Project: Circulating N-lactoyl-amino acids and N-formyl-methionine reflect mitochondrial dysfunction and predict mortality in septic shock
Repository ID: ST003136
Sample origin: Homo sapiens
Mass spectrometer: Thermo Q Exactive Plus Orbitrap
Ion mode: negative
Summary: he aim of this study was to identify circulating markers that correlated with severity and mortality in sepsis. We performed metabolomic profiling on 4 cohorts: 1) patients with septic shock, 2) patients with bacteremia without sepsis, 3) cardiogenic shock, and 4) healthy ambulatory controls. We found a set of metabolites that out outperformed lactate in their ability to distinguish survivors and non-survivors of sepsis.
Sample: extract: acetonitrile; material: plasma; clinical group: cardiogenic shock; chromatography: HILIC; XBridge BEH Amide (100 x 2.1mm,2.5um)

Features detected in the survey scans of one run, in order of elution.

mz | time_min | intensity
99.926 | 6.59 | 4.4e4
446.954 | 6.59 | 3.9e4
236.078 | 6.59 | 2.9e4
215.994 | 6.59 | 2.6e4
307.115 | 6.59 | 2.2e4
116.929 | 6.61 | 9.1e5
94.981 | 6.61 | 6.5e5
107.045 | 6.61 | 3.3e5
154.947 | 6.61 | 1.8e5
345.016 | 6.61 | 1.6e5
410.987 | 6.61 | 1.5e5
173.957 | 6.61 | 1.4e5
196.994 | 6.61 | 1.1e5
232.979 | 6.61 | 1.1e5
388.913 | 6.61 | 1.0e5
174.955 | 6.61 | 9.1e4
92.026 | 6.61 | 7.5e4
428.905 | 6.61 | 5.7e4
510.908 | 6.61 | 5.3e4
552.919 | 6.61 | 4.4e4
486.947 | 6.61 | 3.9e4
494.877 | 6.61 | 3.9e4
338.915 | 6.61 | 2.8e4
147.041 | 6.61 | 2.7e4
130.041 | 6.61 | 2.5e4
355.089 | 6.61 | 2.1e4
129.031 | 6.61 | 2.0e4
91.030 | 6.63 | 2.4e5
368.976 | 6.63 | 1.9e5
352.946 | 6.63 | 1.4e5
434.949 | 6.63 | 1.1e5
114.980 | 6.63 | 4.3e4
88.004 | 6.63 | 3.6e4
138.020 | 6.63 | 3.5e4
203.067 | 6.65 | 3.4e5
102.064 | 6.65 | 5.5e4
102.038 | 6.65 | 2.8e4
112.937 | 6.67 | 2.0e5
86.025 | 6.67 | 1.5e5
347.003 | 6.69 | 6.4e5
935.194 | 6.69 | 3.2e5
143.108 | 6.69 | 1.4e5
187.072 | 6.71 | 8.9e5
913.212 | 6.71 | 6.9e5
159.114 | 6.71 | 6.7e5
143.082 | 6.71 | 6.2e5
203.104 | 6.71 | 5.6e5
369.060 | 6.71 | 4.9e5
292.100 | 6.71 | 4.7e5
114.056 | 6.71 | 4.5e5
157.098 | 6.71 | 4.3e5
86.025 | 6.71 | 3.7e5
73.023 | 6.71 | 2.3e5
101.048 | 6.71 | 2.1e5
87.032 | 6.71 | 1.8e5
115.076 | 6.71 | 1.4e5
201.088 | 6.71 | 1.3e5
126.017 | 6.71 | 1.2e5
100.040 | 6.71 | 1.1e5
165.009 | 6.73 | 9.2e5
505.040 | 6.73 | 9.1e5
82.259 | 6.73 | 5.1e5
697.016 | 6.73 | 4.4e5
77.298 | 6.73 | 4.4e5
168.006 | 6.73 | 4.1e5
337.021 | 6.73 | 3.9e5
244.001 | 6.73 | 3.7e5
215.067 | 6.73 | 3.6e5
169.977 | 6.73 | 3.6e5
625.114 | 6.73 | 3.4e5
348.999 | 6.73 | 3.4e5
366.986 | 6.73 | 3.1e5
505.542 | 6.73 | 2.5e5
426.998 | 6.73 | 2.3e5
156.012 | 6.73 | 1.2e5
172.998 | 6.73 | 1.2e5
122.025 | 6.73 | 8.8e4
670.058 | 6.75 | 3.8e5
355.006 | 6.75 | 2.1e5
183.992 | 6.75 | 1.7e5
130.087 | 6.75 | 6.7e4
112.052 | 6.77 | 1.2e5
391.008 | 6.78 | 2.4e5
703.032 | 6.78 | 2.1e5
348.105 | 6.78 | 2.0e5
397.079 | 6.78 | 1.0e5
98.956 | 6.78 | 6.7e4
158.989 | 6.78 | 4.6e4
141.073 | 6.78 | 4.2e4
433.015 | 6.80 | 5.5e5
665.085 | 6.80 | 2.5e5
687.067 | 6.80 | 2.0e5
221.067 | 6.80 | 1.5e5
627.138 | 6.80 | 1.5e5
71.014 | 6.80 | 1.2e5
649.121 | 6.80 | 1.1e5
473.008 | 6.80 | 1.0e5
116.072 | 6.80 | 1.0e5
205.035 | 6.80 | 9.9e4
127.001 | 6.80 | 8.8e4
348.007 | 6.80 | 7.5e4
335.035 | 6.80 | 7.0e4
185.076 | 6.80 | 5.7e4
84.029 | 6.80 | 5.6e4
204.034 | 6.80 | 3.0e4
189.088 | 6.80 | 3.0e4
190.036 | 6.82 | 2.9e5
709.049 | 6.82 | 1.5e5
307.079 | 6.82 | 1.0e5
725.015 | 6.82 | 9.1e4
336.051 | 6.82 | 8.2e4
519.040 | 6.82 | 8.1e4
706.041 | 6.82 | 5.7e4
533.039 | 6.82 | 4.7e4
140.961 | 6.82 | 4.6e4
123.902 | 6.82 | 3.9e4
81.991 | 6.82 | 3.8e4
979.156 | 6.82 | 3.3e4
137.996 | 6.82 | 2.5e4
357.029 | 6.84 | 3.5e5
305.063 | 6.84 | 1.2e5
515.018 | 6.84 | 1.1e5
141.023 | 6.84 | 1.1e5
541.022 | 6.84 | 6.8e4
538.014 | 6.84 | 4.9e4
138.037 | 6.84 | 4.7e4
219.015 | 6.84 | 4.0e4
219.051 | 6.84 | 3.5e4
207.051 | 6.84 | 2.6e4
76.032 | 6.84 | 2.5e4
272.071 | 6.86 | 8.8e4
145.014 | 6.86 | 8.6e4
530.031 | 6.86 | 7.6e4
671.102 | 6.86 | 6.2e4
555.010 | 6.86 | 5.3e4
368.986 | 6.86 | 5.1e4
594.004 | 6.86 | 3.5e4
747.005 | 6.86 | 3.1e4
189.052 | 6.86 | 3.0e4
807.016 | 6.86 | 3.0e4
698.059 | 6.86 | 2.8e4
144.045 | 6.86 | 2.7e4
108.046 | 6.86 | 2.5e4
166.015 | 6.86 | 2.5e4
350.002 | 6.86 | 2.3e4
161.009 | 6.86 | 2.2e4
131.071 | 6.86 | 2.0e4
342.000 | 6.88 | 9.1e5
173.009 | 6.88 | 5.8e5
449.153 | 6.88 | 3.7e5
401.069 | 6.88 | 1.9e5
135.027 | 6.88 | 1.5e5
117.016 | 6.88 | 1.3e5
137.036 | 6.88 | 1.2e5
160.025 | 6.88 | 9.7e4
190.018 | 6.88 | 9.6e4
280.043 | 6.88 | 9.6e4
261.073 | 6.88 | 8.8e4
141.012 | 6.88 | 8.7e4
103.004 | 6.88 | 7.0e4
80.012 | 6.88 | 5.2e4
106.059 | 6.88 | 4.3e4
240.007 | 6.88 | 3.8e4
728.022 | 6.88 | 3.5e4
250.987 | 6.88 | 3.2e4
726.019 | 6.88 | 2.8e4
813.033 | 6.88 | 2.7e4
597.021 | 6.88 | 2.7e4
149.055 | 6.88 | 2.4e4
294.994 | 6.90 | 9.1e4
300.005 | 6.90 | 6.4e4
144.975 | 6.90 | 5.4e4
538.979 | 6.90 | 4.7e4
114.936 | 6.90 | 4.4e4
236.023 | 6.90 | 4.2e4
281.249 | 6.90 | 3.4e4
522.048 | 6.90 | 3.4e4
348.000 | 6.90 | 3.0e4
86.001 | 6.90 | 2.8e4
620.983 | 6.90 | 2.7e4
166.062 | 6.90 | 2.7e4
456.976 | 6.90 | 2.1e4
174.041 | 6.92 | 1.4e5
165.019 | 6.92 | 6.0e4
247.057 | 6.92 | 3.5e4
157.994 | 6.92 | 3.1e4
236.988 | 6.92 | 3.0e4
603.039 | 6.92 | 2.5e4
296.038 | 6.94 | 3.0e5
112.040 | 6.94 | 2.2e5
91.030 | 6.94 | 2.2e5
240.001 | 6.94 | 2.2e5
439.032 | 6.94 | 1.7e5
165.040 | 6.94 | 9.3e4
373.003 | 6.94 | 7.6e4
503.162 | 6.94 | 7.0e4
448.990 | 6.94 | 6.0e4
239.077 | 6.94 | 4.9e4
256.236 | 6.94 | 3.9e4
365.988 | 6.94 | 3.8e4
